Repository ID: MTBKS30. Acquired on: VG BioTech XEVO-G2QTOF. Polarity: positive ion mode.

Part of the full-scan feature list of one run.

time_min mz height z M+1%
5.51 109.065 5.3e2 - -
5.51 869.451 5.2e2 - -
5.51 1269.637 9.3e2 1 57
5.51 1069.472 7.2e2 - -
5.51 1129.410 5.8e2 - -
5.51 1369.593 5.7e2 - -
5.51 126.101 7.3e2 - -
5.51 215.179 6.8e2 - -
5.51 1162.469 6.0e2 - -
5.51 1348.591 9.7e2 - -
5.51 1453.087 8.0e2 - -
5.51 1193.578 7.2e2 - -
5.51 1068.482 6.6e2 - -
5.52 421.273 1.2e3 1 31
5.52 1493.061 7.0e2 - -
5.52 1285.663 6.0e2 - -
5.52 1286.645 5.9e2 - -
5.52 548.204 1.2e3 - -
5.52 1202.968 7.2e2 - -
5.52 1493.584 6.8e2 - -
5.52 185.081 6.1e2 - -
5.52 1462.578 5.8e2 - -
5.52 766.372 1.8e3 - -
5.52 1347.572 1.1e3 - -
5.52 1267.626 9.6e2 - -
5.52 1194.572 7.3e2 - -
5.52 1088.490 6.4e2 - -
5.52 1350.604 5.8e2 - -
5.52 457.293 5.6e2 - -
5.52 407.289 5.3e2 - -
5.52 1287.632 5.3e2 - -
5.52 1368.635 1.0e3 - -
5.52 1152.954 6.0e2 - -
5.53 1067.484 8.0e2 - -
5.53 1192.464 7.0e2 - -
5.53 398.129 5.5e2 - -
5.53 618.249 6.2e2 - -
5.53 586.237 1.0e3 - -
5.53 1023.516 6.2e2 - -
5.53 1162.491 6.2e2 - -
5.53 1106.517 1.8e3 1 36
5.53 1005.531 7.5e2 - -
5.53 1348.603 6.3e2 - -
5.53 529.182 8.0e2 - -
5.54 586.226 9.6e2 - -
5.54 451.243 6.7e2 - -
5.54 567.217 6.6e2 - -
5.54 1285.640 7.4e2 - -
5.54 1161.471 6.1e2 1 103
5.54 1153.462 6.1e2 - -
5.54 171.091 5.7e2 - -
5.54 567.206 5.6e2 - -
5.54 707.346 5.6e2 - -
5.54 1365.569 1.1e3 - -
5.54 548.201 9.6e2 - -
5.54 1205.457 1.2e3 - -
5.54 1067.460 7.9e2 1 51
5.54 443.312 6.0e2 - -
5.55 1367.600 1.3e3 - -
5.55 450.238 9.3e2 - -
5.55 1005.515 6.2e2 - -
5.55 618.256 5.8e2 - -
5.55 1023.526 6.5e2 - -
5.55 1041.540 6.0e2 - -
5.55 450.231 9.9e2 - -
5.55 574.292 6.0e2 1 37
5.56 1165.465 6.9e2 - -
5.56 425.300 5.5e2 - -
5.56 1086.470 1.3e3 - -
5.56 1069.472 7.1e2 - -
5.56 283.167 6.6e2 - -
5.56 1184.459 1.3e3 - -
5.56 1005.528 6.8e2 - -
5.57 441.302 1.4e3 - -
5.57 1183.418 1.1e3 - -
5.57 1085.505 7.5e2 - -
5.57 1104.492 1.8e3 - -
5.57 1087.502 1.1e3 1 45
5.57 281.155 8.4e2 - -
5.57 586.234 5.6e2 - -
5.57 529.186 5.1e2 - -
5.57 423.283 7.0e2 - -
5.57 1087.466 7.8e2 - -
5.57 441.312 5.8e2 - -
5.58 470.263 1.2e3 - -
5.58 586.223 8.4e2 - -
5.58 548.207 7.7e2 - -
5.58 201.163 7.3e2 - -
5.58 505.279 7.0e2 - -
5.58 275.201 1.6e3 - -
5.58 1184.445 1.2e3 1 65
5.59 1166.457 5.5e2 - -
5.59 487.267 1.9e3 - -
5.59 1069.485 7.9e2 1 54
5.59 452.244 6.1e2 - -
5.59 1086.473 5.6e2 - -
5.59 1204.476 1.2e3 - -
5.59 1103.465 1.1e3 - -
5.59 317.168 8.9e2 - -
5.59 1165.456 7.5e2 - -
5.59 626.262 6.0e2 - -
5.59 450.229 5.6e2 - -
5.59 468.253 1.3e3 - -
5.59 431.222 6.5e2 - -
5.59 618.256 5.9e2 - -
5.60 283.170 1.6e3 - -
5.60 633.393 9.7e2 - -
5.60 665.300 1.2e3 1 57
5.60 433.236 8.3e2 - -
5.60 525.265 5.2e2 - -
5.60 625.256 1.3e3 - -
5.60 639.192 6.5e2 - -
5.60 265.157 5.4e2 - -
5.60 1204.457 1.3e3 - -
5.60 299.168 5.7e2 - -
5.60 643.386 5.5e2 - -
5.60 633.401 1.2e3 - -
5.61 585.227 1.4e3 1 26
5.61 468.247 1.1e3 - -
5.61 661.397 7.0e2 1 40
5.61 633.405 1.1e3 - -
5.61 566.217 6.8e2 - -
5.61 209.118 6.1e2 - -
5.61 618.262 5.1e2 1 34
5.62 643.266 1.1e3 - -
5.62 665.308 9.4e2 - -
5.63 449.236 8.6e2 - -
5.63 643.273 8.5e2 - -
5.63 203.179 1.6e3 1 18
5.63 575.295 7.0e2 - -
5.63 565.202 6.9e2 - -
5.63 551.292 6.9e2 - -
5.63 1072.495 5.9e2 - -
5.63 1071.496 1.2e3 1 63
5.63 595.237 1.1e3 - -
5.63 455.277 5.6e2 - -
5.64 565.216 8.5e2 - -
5.64 595.242 1.2e3 1 33
5.64 534.345 7.0e2 - -
5.64 1089.516 5.1e2 - -
5.65 455.270 6.9e2 - -
5.65 575.286 6.7e2 - -
5.65 405.282 1.1e3 - -
5.65 779.362 6.4e2 - -
5.65 643.260 6.2e2 - -
5.65 472.275 6.2e2 - -
5.65 201.164 5.2e2 - -
5.65 643.389 7.4e2 - -
5.65 265.162 7.8e2 - -
5.65 221.191 7.4e2 - -
5.65 779.348 6.2e2 1 49
5.66 719.333 9.7e2 - -
5.66 273.222 6.4e2 - -
5.66 701.319 5.1e2 1 62
5.66 534.342 5.7e2 - -
5.66 469.263 5.8e2 - -
5.66 277.217 1.4e3 1 18
5.66 255.215 8.9e2 - -
5.66 596.254 6.0e2 - -
5.66 576.294 5.3e2 - -
5.67 625.249 7.4e2 - -
5.67 483.317 6.6e2 - -
5.67 721.323 6.1e2 - -
5.67 721.344 1.0e3 - -
5.67 187.061 9.8e2 - -
5.67 1073.498 5.8e2 1 39
5.67 1073.512 8.5e2 - -
5.67 486.267 6.8e2 - -
5.67 158.962 5.6e2 - -
5.67 205.071 1.4e3 - -
5.67 391.124 9.4e2 - -
5.67 444.320 7.9e2 - -
5.68 127.039 9.2e2 - -
5.68 1236.596 7.8e2 - -
5.68 409.139 7.8e2 - -
5.68 426.308 7.3e2 1 21
5.68 283.167 6.8e2 - -
5.68 109.028 5.1e2 - -
5.68 444.313 7.4e2 - -
5.68 1074.514 5.2e2 - -
5.68 594.308 8.9e2 - -
5.68 454.261 8.2e2 - -
5.68 571.189 6.4e2 - -
5.68 546.304 5.4e2 - -
5.69 111.020 8.6e2 - -
5.69 469.256 1.1e3 - -
5.69 467.317 7.8e2 1 40
5.69 317.180 6.6e2 - -
5.69 1103.481 1.0e3 1 68
5.69 391.127 5.1e2 - -
5.70 283.170 1.9e3 1 22
5.70 520.292 1.4e3 1 32
5.70 317.175 1.1e3 - -
5.70 1279.562 5.3e2 - -
5.70 1103.495 9.3e2 - -
5.70 549.329 9.2e2 1 25
5.70 468.249 7.4e2 - -
5.70 501.313 6.6e2 - -
5.70 541.225 6.1e2 - -
5.70 532.330 5.3e2 - -
5.71 987.510 8.1e2 - -
5.71 1253.657 7.3e2 - -
5.71 450.229 5.2e2 - -
5.71 991.538 1.1e3 - -
5.71 583.231 5.3e2 - -
5.71 769.393 1.6e3 1 26
5.71 1252.642 1.3e3 - -
5.71 281.153 1.2e3 - -
5.71 170.089 1.8e3 - -
5.71 487.264 1.5e3 - -
5.71 281.155 1.3e3 - -
5.71 653.323 8.9e2 - -
5.71 549.315 5.4e2 1 58
5.72 806.348 5.5e2 - -
5.72 1008.530 1.5e3 - -
5.72 273.221 1.2e3 1 20
5.72 1253.638 1.1e3 - -
5.72 969.494 8.6e2 - -
5.72 253.195 1.1e3 1 18
5.72 519.332 9.3e2 - -
5.72 431.218 6.8e2 - -
5.72 256.215 6.1e2 - -
5.74 501.321 1.7e3 1 40
5.74 653.332 1.3e3 1 45
5.74 812.448 7.4e2 1 40
5.74 187.097 6.9e2 - -
5.74 1088.515 5.1e2 - -
5.74 1351.615 9.7e2 - -
5.74 171.100 8.1e2 - -
5.74 470.256 7.0e2 1 43
5.75 805.340 1.6e3 - -
5.75 532.325 1.3e3 - -
5.75 487.272 5.9e2 - -
5.75 567.212 5.2e2 - -
5.75 1007.492 5.1e2 - -
5.75 251.179 9.4e2 - -
5.75 1087.492 8.5e2 - -
5.75 1269.665 8.1e2 - -
5.75 1352.618 7.4e2 1 54
5.75 449.227 6.9e2 - -
5.76 123.082 8.2e2 - -
5.76 231.049 5.9e2 - -
5.76 533.329 5.6e2 - -
5.76 470.264 9.2e2 - -
5.76 805.352 9.2e2 - -
5.76 590.279 1.8e3 - -
5.76 504.297 1.1e3 1 24
5.76 551.285 9.3e2 - -
5.77 1000.544 7.0e2 1 32
5.77 532.319 5.8e2 - -
5.77 425.304 8.7e2 - -
5.77 203.179 1.2e3 - -
5.78 267.174 1.2e3 1 23
5.78 595.284 7.1e2 - -
5.78 1000.562 6.2e2 - -
5.78 301.216 1.0e3 - -
5.78 111.020 8.0e2 - -
5.78 591.284 6.8e2 - -
5.78 249.184 6.0e2 - -
5.78 158.961 5.5e2 - -
5.78 708.372 1.1e3 - -
5.79 217.194 7.7e2 1 20
5.79 459.309 1.6e3 - -
5.79 705.336 9.1e2 - -
5.79 127.038 6.8e2 - -
5.79 501.314 6.7e2 - -
5.79 483.247 5.6e2 - -
5.79 465.226 1.4e3 - -
5.79 201.163 7.8e2 - -
5.79 551.289 7.0e2 - -
5.79 443.300 6.9e2 - -
5.80 449.228 8.9e2 - -
5.80 235.206 6.4e2 - -
5.80 299.164 5.1e2 - -
5.80 501.322 6.6e2 - -
5.80 421.273 7.9e2 - -
5.80 466.229 6.1e2 - -
5.80 431.221 1.6e3 - -
5.80 467.240 1.3e3 1 28
5.80 483.236 7.4e2 - -
5.80 287.233 5.9e2 - -
5.80 1351.582 5.8e2 - -
5.80 267.173 9.9e2 - -
5.81 487.261 1.1e3 - -
5.81 766.352 5.7e2 - -
5.81 706.345 9.4e2 - -
5.81 432.233 5.2e2 - -
5.81 1087.486 1.3e3 - -
5.81 1351.609 1.2e3 - -
5.81 449.226 9.3e2 - -
5.81 424.290 9.0e2 - -
5.81 1350.602 5.6e2 - -
5.81 1086.473 5.6e2 - -
5.81 171.102 8.3e2 - -
5.81 470.269 8.3e2 - -
5.81 1333.603 7.3e2 1 65
5.81 1349.617 5.7e2 - -
5.81 1088.499 9.5e2 - -
5.81 1352.604 8.6e2 - -
5.81 1085.473 7.3e2 - -
5.81 485.258 6.2e2 - -
5.81 467.254 6.2e2 - -
5.82 1349.595 7.9e2 1 56
5.82 570.216 7.1e2 - -
5.82 1087.492 8.9e2 - -
5.82 1073.521 7.6e2 - -
5.82 1115.438 6.6e2 - -
5.82 1135.466 5.9e2 - -
5.82 1333.579 5.3e2 - -
5.82 551.212 5.3e2 - -
5.82 1173.471 7.9e2 - -
5.82 602.266 7.9e2 - -
5.82 1018.481 6.0e2 - -
5.82 1037.488 5.5e2 - -
5.83 452.250 1.6e3 - -
5.83 767.391 6.1e2 - -
5.83 1087.470 5.7e2 - -
5.83 416.228 6.3e2 - -
5.83 1018.447 6.3e2 - -
5.83 955.531 6.2e2 - -
5.84 570.230 1.2e3 - -
5.84 602.258 7.6e2 - -
5.84 1017.487 6.7e2 - -
5.84 1153.467 9.0e2 - -
5.84 1153.452 1.3e3 - -
5.84 1092.508 1.1e3 - -
5.84 423.298 5.8e2 - -
5.84 973.524 1.1e3 - -
5.84 1017.449 1.1e3 - -
5.84 937.506 7.5e2 - -
5.84 623.195 6.1e2 - -
5.84 767.368 5.3e2 - -
5.85 513.192 8.8e2 - -
5.85 1154.441 5.9e2 - -
5.85 1116.412 5.4e2 - -
5.85 504.296 6.4e2 1 30
5.85 151.074 6.3e2 - -
5.85 534.204 5.8e2 - -
5.85 1074.512 6.2e2 - -
5.85 1017.462 1.7e3 1 63
5.85 1115.430 7.1e2 1 61
5.85 1055.490 1.5e3 - -
5.85 955.516 6.7e2 1 82
5.85 999.448 5.7e2 - -
5.85 1413.093 5.2e2 - -
5.86 1173.446 8.1e2 - -
5.86 442.308 6.2e2 - -
5.86 919.498 6.0e2 - -
5.86 735.305 1.4e3 - -
5.86 319.189 1.3e3 - -
5.86 532.319 8.7e2 1 36
5.86 955.534 8.0e2 - -
5.86 423.290 7.9e2 - -
5.86 1351.593 6.7e2 1 33
5.86 1097.423 6.0e2 - -
5.86 973.538 9.2e2 - -
5.86 126.099 8.0e2 - -
5.86 551.217 6.8e2 - -
5.86 107.085 6.3e2 - -
5.86 602.263 8.6e2 - -
5.86 736.313 6.3e2 - -
5.87 171.090 8.1e2 - -
5.87 382.138 6.9e2 - -
5.87 973.524 9.4e2 1 66
5.87 453.260 7.9e2 - -
5.87 991.545 5.2e2 - -
5.87 1055.473 8.5e2 - -
5.88 623.189 6.8e2 - -
5.88 533.217 6.0e2 - -
5.88 467.237 8.7e2 1 45
5.88 574.284 6.8e2 - -
5.88 203.179 6.3e2 - -
5.88 453.252 6.2e2 - -
5.88 434.246 5.5e2 - -
5.88 532.327 8.9e2 - -
5.88 504.292 7.8e2 - -
5.88 1135.461 6.0e2 - -
5.89 471.271 1.4e3 - -
5.89 1055.520 5.4e2 - -
5.89 435.250 1.1e3 - -
5.89 1075.525 8.6e2 - -
5.89 382.141 5.3e2 - -
5.89 1091.480 1.1e3 - -
5.89 1135.431 5.1e2 - -
5.89 570.222 8.6e2 - -
5.89 1134.471 5.4e2 - -
5.90 973.534 6.7e2 - -
5.90 1153.470 6.6e2 - -
5.90 203.178 7.4e2 - -
5.90 431.219 1.3e3 - -
5.90 550.227 6.9e2 - -
5.90 471.268 1.5e3 - -
5.91 1151.426 7.5e2 - -
5.91 1172.485 1.1e3 - -
5.91 267.173 7.4e2 - -
5.91 630.291 6.6e2 - -
5.91 1092.497 6.1e2 - -
5.91 1151.457 1.2e3 - -
5.91 471.278 9.4e2 - -
5.91 107.086 5.1e2 - -
